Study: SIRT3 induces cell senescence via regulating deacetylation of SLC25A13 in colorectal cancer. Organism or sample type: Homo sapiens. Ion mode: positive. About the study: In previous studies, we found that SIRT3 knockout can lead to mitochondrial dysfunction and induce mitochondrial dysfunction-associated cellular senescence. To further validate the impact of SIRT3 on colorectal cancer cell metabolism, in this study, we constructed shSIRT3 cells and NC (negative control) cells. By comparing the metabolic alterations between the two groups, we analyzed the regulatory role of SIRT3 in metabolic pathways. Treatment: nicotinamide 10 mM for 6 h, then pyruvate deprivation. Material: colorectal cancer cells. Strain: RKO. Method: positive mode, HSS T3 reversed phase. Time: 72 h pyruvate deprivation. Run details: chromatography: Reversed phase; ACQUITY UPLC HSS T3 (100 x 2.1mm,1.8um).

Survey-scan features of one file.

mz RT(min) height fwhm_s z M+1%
308.293 12.48 9.8e5 9 1 22
313.233 12.48 7.8e5 4 - -
420.312 12.48 4.3e5 8 - -
177.163 12.48 3.2e5 3 - -
208.068 12.49 4.0e6 3 - -
121.028 12.49 3.2e6 3 - -
272.257 12.49 2.8e6 3 - -
352.319 12.49 9.5e5 8 - -
385.349 12.49 8.0e5 8 - -
487.358 12.49 4.2e5 6 - -
294.150 12.51 2.4e6 3 - -
340.283 12.51 2.3e6 4 - -
794.561 12.51 2.3e6 6 1 51
392.311 12.51 1.2e6 8 - -
301.139 12.51 9.6e5 3 - -
820.614 12.51 7.0e5 37 - -
378.207 12.51 3.7e5 6 - -
87.175 12.51 3.4e5 6 - -
194.117 12.51 3.4e5 8 - -
779.534 12.51 3.3e5 4 - -
740.552 12.52 5.0e6 6 1 42
768.547 12.52 4.9e6 7 1 47
728.516 12.52 3.8e6 5 1 40
338.340 12.52 2.9e6 11 1 23
790.567 12.52 2.4e6 6 1 41
738.537 12.52 2.1e6 6 1 55
742.532 12.52 2.1e6 6 1 43
530.320 12.52 1.6e6 5 1 29
804.547 12.52 1.6e6 6 1 54
816.583 12.52 1.6e6 6 1 60
814.567 12.52 1.5e6 5 1 47
770.504 12.52 1.4e6 6 1 40
142.097 12.52 1.4e6 15 - -
752.516 12.52 1.3e6 5 1 41
96.841 12.52 1.3e6 4 - -
406.327 12.52 1.2e6 5 - -
83.836 12.52 1.1e6 5 - -
796.520 12.52 1.0e6 5 1 36
856.578 12.52 1.0e6 5 1 51
265.251 12.52 9.3e5 8 - -
712.521 12.52 9.0e5 6 1 37
764.553 12.52 8.3e5 6 1 52
86.727 12.52 7.8e5 4 - -
86.951 12.52 7.6e5 5 - -
788.551 12.52 7.5e5 6 1 59
83.835 12.52 6.3e5 6 - -
723.537 12.52 6.0e5 4 - -
370.276 12.52 5.6e5 25 - -
726.499 12.52 5.4e5 4 - -
753.584 12.52 5.2e5 4 - -
840.583 12.52 4.8e5 5 - -
83.948 12.52 4.8e5 5 - -
802.531 12.52 4.7e5 5 - -
697.522 12.52 4.5e5 3 - -
86.725 12.52 4.3e5 6 - -
86.949 12.52 3.6e5 5 - -
87.062 12.52 3.6e5 3 - -
140.067 12.52 3.5e5 4 - -
266.247 12.52 3.0e5 4 - -
242.283 12.52 3.0e5 14 - -
496.337 12.54 4.4e6 13 1 27
518.319 12.54 3.5e6 5 1 24
384.345 12.54 2.8e6 8 - -
714.537 12.54 1.9e6 6 1 38
830.563 12.54 1.6e6 7 1 54
832.579 12.54 1.5e6 8 1 65
224.127 12.54 9.6e5 27 - -
798.531 12.54 9.2e5 7 1 57
404.314 12.54 8.4e5 4 - -
828.546 12.54 7.9e5 5 1 40
324.288 12.54 7.2e5 6 - -
314.304 12.54 6.2e5 7 - -
854.562 12.54 5.2e5 5 - -
544.335 12.54 4.8e5 4 - -
416.153 12.54 4.2e5 10 - -
280.262 12.54 3.9e5 5 - -
89.841 12.54 3.4e5 4 - -
283.262 12.55 2.8e6 8 1 17
773.524 12.55 3.8e5 14 - -
99.013 12.57 5.6e5 5 - -
227.154 12.57 5.4e5 4 - -
342.276 12.57 4.0e5 21 - -
110.060 12.57 3.6e5 9 - -
340.355 12.58 2.1e6 9 1 23
134.096 12.58 1.0e6 5 - -
140.027 12.58 3.8e5 11 - -
110.016 12.58 3.1e5 7 - -
372.289 12.60 1.2e6 5 1 27
214.215 12.60 1.2e6 4 - -
147.085 12.60 6.4e5 5 - -
466.327 12.60 5.3e5 27 - -
96.841 12.61 7.8e5 5 - -
149.023 12.63 2.0e6 6 - -
102.128 12.63 1.9e6 33 - -
352.228 12.63 1.0e6 6 1 19
174.127 12.63 8.9e5 4 - -
124.082 12.63 4.8e5 8 - -
334.309 12.64 3.8e6 6 1 27
311.304 12.64 1.1e6 6 - -
374.301 12.64 8.4e5 6 - -
299.256 12.64 5.5e5 6 - -
125.090 12.66 4.2e6 11 - -
162.127 12.66 9.6e5 69 - -
411.319 12.66 3.5e5 4 - -
403.231 12.66 3.1e5 5 - -
425.212 12.67 1.4e6 4 - -
368.314 12.67 6.3e5 5 - -
390.296 12.67 6.0e5 5 - -
269.257 12.67 5.7e5 4 - -
124.083 12.67 4.5e5 4 - -
348.288 12.69 6.9e5 4 - -
590.423 12.70 4.4e5 5 - -
124.082 12.70 3.9e5 10 - -
294.151 12.70 3.8e5 4 - -
138.995 12.72 5.0e6 5 1 4
131.533 12.72 4.7e6 15 - -
105.042 12.72 4.7e6 31 - -
298.309 12.72 4.3e6 6 1 21
169.976 12.72 4.3e6 8 - -
113.963 12.72 4.2e6 5 - -
163.990 12.72 4.0e6 6 1 6
224.011 12.72 3.0e6 5 - -
110.518 12.72 2.8e6 5 - -
110.520 12.72 2.6e6 12 - -
181.014 12.72 2.2e6 15 - -
141.958 12.72 2.0e6 5 - -
152.994 12.72 1.9e6 5 - -
99.014 12.72 1.6e6 9 - -
407.754 12.72 1.5e6 8 2 48
203.021 12.72 1.4e6 7 - -
180.989 12.72 1.4e6 6 - -
97.514 12.72 1.3e6 11 - -
88.509 12.72 1.3e6 6 - -
221.011 12.72 1.2e6 5 - -
406.745 12.72 1.2e6 5 2 41
109.524 12.72 1.1e6 6 - -
90.008 12.72 1.1e6 8 - -
180.021 12.72 1.0e6 5 - -
113.016 12.72 9.8e5 18 - -
226.011 12.72 9.6e5 12 - -
179.985 12.72 9.6e5 5 - -
153.010 12.72 8.8e5 7 - -
111.519 12.72 8.7e5 9 - -
77.999 12.72 8.7e5 5 - -
137.070 12.72 7.9e5 8 - -
170.984 12.72 7.7e5 5 - -
195.008 12.72 7.1e5 5 - -
97.969 12.72 6.4e5 5 - -
171.992 12.72 6.3e5 5 - -
131.035 12.72 6.0e5 5 - -
155.990 12.72 5.9e5 5 - -
595.378 12.72 5.8e5 5 - -
399.738 12.72 5.4e5 5 - -
94.045 12.72 5.4e5 5 - -
122.963 12.72 5.2e5 7 - -
546.397 12.72 5.0e5 5 - -
129.535 12.72 4.9e5 6 - -
746.507 12.72 4.5e5 21 - -
172.956 12.72 4.2e5 6 - -
98.014 12.72 4.1e5 18 - -
228.006 12.72 4.1e5 6 - -
128.950 12.72 3.9e5 6 - -
132.076 12.72 3.6e5 14 - -
99.011 12.72 3.5e5 5 - -
195.993 12.72 3.4e5 5 - -
178.990 12.72 3.2e5 5 - -
167.981 12.72 3.1e5 6 - -
769.048 12.72 3.0e5 11 - -
181.987 12.72 3.0e5 10 - -
104.107 12.73 4.3e6 7 1 5
463.300 12.73 1.7e6 5 1 37
393.738 12.73 1.5e6 6 2 53
507.327 12.73 1.4e6 4 - -
419.274 12.73 1.3e6 4 - -
90.977 12.73 1.1e6 5 - -
186.980 12.73 1.1e6 9 - -
551.352 12.73 8.9e5 5 - -
458.345 12.73 8.0e5 5 - -
223.987 12.73 7.0e5 11 - -
130.966 12.73 6.4e5 5 - -
209.012 12.73 5.9e5 15 - -
99.012 12.73 5.5e5 6 - -
772.520 12.73 4.9e5 24 - -
383.329 12.73 4.8e5 6 - -
502.372 12.73 4.6e5 6 - -
129.958 12.73 4.5e5 6 - -
213.982 12.73 3.6e5 7 - -
75.100 12.73 3.6e5 21 - -
217.104 12.73 3.4e5 5 - -
414.319 12.73 3.0e5 4 - -
278.246 12.75 2.1e6 12 1 23
324.288 12.75 1.8e6 5 1 22
178.158 12.75 6.1e5 62 - -
146.980 12.76 1.7e6 49 - -
137.115 12.76 1.1e6 62 - -
111.023 12.76 3.3e5 6 - -
158.985 12.76 3.2e5 16 - -
329.267 12.78 1.8e6 5 - -
403.282 12.78 8.8e5 3 - -
147.085 12.78 7.9e5 30 - -
240.173 12.78 5.7e5 3 - -
311.256 12.78 5.1e5 5 - -
99.512 12.78 4.3e5 13 - -
536.163 12.78 3.1e5 15 - -
705.522 12.78 3.0e5 15 - -
233.123 12.79 5.1e5 4 - -
232.168 12.79 4.0e5 4 - -
112.518 12.79 3.1e5 11 - -
128.107 12.81 7.3e5 61 - -
357.149 12.81 6.2e5 4 - -
254.247 12.81 4.3e5 5 - -
187.999 12.81 3.3e5 9 - -
130.159 12.83 1.3e6 66 - -
350.303 12.83 8.6e5 7 1 27
148.111 12.83 8.5e5 69 - -
200.200 12.83 8.2e5 8 - -
360.251 12.83 7.0e5 4 - -
138.102 12.83 6.9e5 43 - -
327.249 12.83 4.3e5 13 - -
354.371 12.83 3.3e5 10 - -
284.293 12.84 4.0e6 12 1 16
125.084 12.84 1.0e6 42 - -
151.130 12.84 7.3e5 56 - -
539.520 12.84 3.2e5 18 - -
124.082 12.87 6.0e5 18 - -
294.096 12.89 1.4e6 4 - -
326.303 12.89 7.2e5 9 - -
96.841 12.89 5.8e5 4 - -
228.195 12.89 3.5e5 13 - -
84.081 12.90 3.9e6 14 - -
237.220 12.90 6.2e5 5 - -
187.999 12.90 5.0e5 7 - -
199.168 12.92 1.5e6 4 - -
379.282 12.92 1.3e6 4 - -
233.123 12.92 7.1e5 4 - -
111.117 12.92 6.3e5 5 - -
312.288 12.92 3.7e5 4 - -
439.301 12.94 2.8e6 4 - -
279.230 12.94 2.1e6 6 1 23
354.335 12.94 1.3e6 5 1 21
352.355 12.94 9.5e5 12 1 21
357.299 12.94 4.8e5 11 - -
263.235 12.95 9.9e5 5 - -
398.230 12.95 7.2e5 4 - -
147.097 12.97 6.2e5 26 - -
700.568 12.97 6.2e5 24 - -
443.805 12.97 4.8e5 4 - -
256.262 12.98 4.8e6 16 1 18
319.298 12.98 2.7e6 5 1 27
248.146 12.98 6.1e5 6 - -
317.303 12.98 4.5e5 3 - -
353.119 12.98 3.4e5 4 - -
501.337 13.00 2.1e6 5 1 35
399.392 13.00 1.5e6 5 1 25
496.381 13.00 8.6e5 4 - -
386.267 13.00 8.0e5 4 - -
538.516 13.00 7.8e5 23 - -
383.164 13.00 7.3e5 4 - -
392.290 13.00 6.9e5 5 - -
400.246 13.00 6.3e5 3 - -
301.287 13.00 4.4e5 5 - -
520.506 13.00 3.5e5 24 - -
110.016 13.00 3.3e5 13 - -
340.355 13.01 3.6e6 11 1 29
109.084 13.01 9.7e5 51 - -
242.246 13.01 9.3e5 5 - -
737.498 13.01 5.0e5 4 - -
164.143 13.03 1.5e6 66 - -
688.516 13.03 1.2e6 5 1 53
693.472 13.03 7.4e5 5 - -
101.071 13.03 4.6e5 17 - -
91.054 13.03 3.9e5 7 - -
76.040 13.03 3.2e5 22 - -
644.491 13.05 1.8e6 5 1 39
649.446 13.05 1.2e6 4 - -
355.281 13.05 1.1e6 4 - -
600.465 13.06 1.7e6 5 1 41
605.420 13.06 1.2e6 5 1 28
88.112 13.06 5.0e5 55 - -
332.141 13.06 3.3e5 4 - -
556.439 13.08 2.7e6 5 1 32
123.099 13.08 2.4e6 18 - -
124.082 13.08 6.1e5 27 - -
228.231 13.08 3.5e5 5 - -
352.319 13.09 4.3e6 6 1 25
512.413 13.09 3.1e6 5 1 28
561.394 13.09 1.6e6 5 1 37
577.364 13.09 1.1e6 5 1 32
368.314 13.09 3.4e5 7 - -
429.316 13.11 3.6e6 5 1 24
473.342 13.11 3.5e6 4 1 23
468.387 13.11 2.5e6 5 1 30
374.301 13.11 2.2e6 5 1 26
517.368 13.11 2.2e6 5 1 30
424.361 13.11 1.9e6 11 1 24
341.264 13.11 1.2e6 12 1 19
380.335 13.11 1.1e6 12 1 27
383.349 13.11 6.9e5 6 - -
363.308 13.11 4.7e5 6 - -
496.418 13.11 4.2e5 12 - -
408.366 13.11 3.8e5 13 - -
452.392 13.11 3.8e5 12 - -
297.238 13.11 3.2e5 13 - -
150.127 13.12 4.9e6 4 - -
385.290 13.12 2.4e6 7 1 24
383.329 13.12 1.0e6 7 1 30
319.283 13.12 3.3e5 7 - -
407.334 13.12 3.2e5 4 - -
300.288 13.14 4.7e6 6 1 21
308.142 13.15 1.9e6 4 1 19
101.035 13.15 9.6e5 6 - -
147.098 13.15 5.7e5 7 - -
386.307 13.15 3.0e5 7 - -
287.235 13.17 9.9e5 4 - -
306.277 13.17 9.7e5 10 1 22
359.165 13.17 7.9e5 5 - -
362.267 13.19 2.4e6 4 - -
770.504 13.20 1.1e6 8 1 66
429.370 13.20 1.0e6 10 1 37
798.532 13.20 8.5e5 9 1 55
563.346 13.20 7.4e5 4 - -
722.551 13.20 7.2e5 13 - -
726.500 13.20 6.6e5 6 1 62
802.531 13.20 5.4e5 8 1 62
312.324 13.20 4.1e5 8 - -
697.520 13.20 3.7e5 5 - -
728.516 13.22 4.6e6 6 1 41
518.319 13.22 4.1e6 6 1 25
768.584 13.22 3.4e6 7 1 46
421.108 13.22 3.3e6 7 1 16
312.251 13.22 2.6e6 5 1 18
790.567 13.22 2.5e6 6 1 51
738.536 13.22 2.5e6 6 1 43
794.562 13.22 2.4e6 6 1 51
830.563 13.22 2.2e6 6 1 54
816.583 13.22 2.1e6 6 1 53
714.537 13.22 2.1e6 6 1 36
742.531 13.22 2.0e6 6 1 53
766.568 13.22 2.0e6 6 1 57
142.097 13.22 2.0e6 16 - -
832.579 13.22 1.9e6 6 1 49
804.547 13.22 1.9e6 6 1 51
412.293 13.22 1.7e6 6 1 27
814.567 13.22 1.7e6 6 1 50
283.262 13.22 1.6e6 4 - -
83.836 13.22 1.4e6 6 - -
752.515 13.22 1.4e6 6 1 40
856.577 13.22 1.3e6 6 1 52
86.951 13.22 1.2e6 6 - -
764.552 13.22 1.2e6 6 1 47
657.175 13.22 1.2e6 17 1 36
502.288 13.22 1.1e6 12 - -
387.246 13.22 1.1e6 4 - -
788.552 13.22 1.0e6 6 1 37
712.520 13.22 1.0e6 7 1 58
86.727 13.22 9.0e5 6 - -
284.293 13.22 9.0e5 7 - -
828.546 13.22 8.9e5 6 1 55
343.283 13.22 8.1e5 4 - -
726.535 13.22 7.8e5 7 1 28
83.835 13.22 7.7e5 6 - -
449.357 13.22 7.3e5 8 - -
796.520 13.22 7.2e5 6 1 53
840.583 13.22 6.6e5 6 1 53
854.562 13.22 6.3e5 5 - -
86.949 13.22 6.1e5 6 - -
772.520 13.22 5.6e5 16 - -
778.532 13.22 5.4e5 6 - -
83.948 13.22 5.3e5 6 - -
86.725 13.22 5.2e5 6 - -
87.062 13.22 5.2e5 5 - -
406.327 13.22 4.9e5 13 - -
89.841 13.22 4.5e5 6 - -
530.319 13.22 4.2e5 6 - -
746.507 13.22 4.1e5 13 1 53
377.094 13.22 4.0e5 5 - -
741.520 13.22 3.9e5 6 - -
86.838 13.22 3.7e5 5 - -
103.955 13.22 3.6e5 16 - -
820.614 13.22 3.6e5 16 - -
210.133 13.22 3.6e5 4 - -
136.048 13.22 3.5e5 6 - -
753.584 13.22 3.4e5 6 - -
140.068 13.22 3.4e5 6 - -
723.537 13.22 3.1e5 6 - -
83.946 13.22 3.0e5 6 - -
87.061 13.22 3.0e5 6 - -
390.311 13.23 1.6e6 6 1 27
319.298 13.23 1.6e6 7 1 23
465.146 13.23 7.1e5 17 - -
725.554 13.23 3.9e5 10 - -
472.410 13.25 4.0e5 10 - -
296.257 13.25 3.3e5 6 - -
83.061 13.26 5.0e6 4 - -
105.042 13.26 4.3e6 12 1 5
331.261 13.26 2.4e6 5 1 22
255.230 13.26 2.0e6 7 1 19
242.247 13.26 1.8e6 5 - -
90.977 13.26 1.7e6 9 - -
261.129 13.26 7.5e5 22 - -
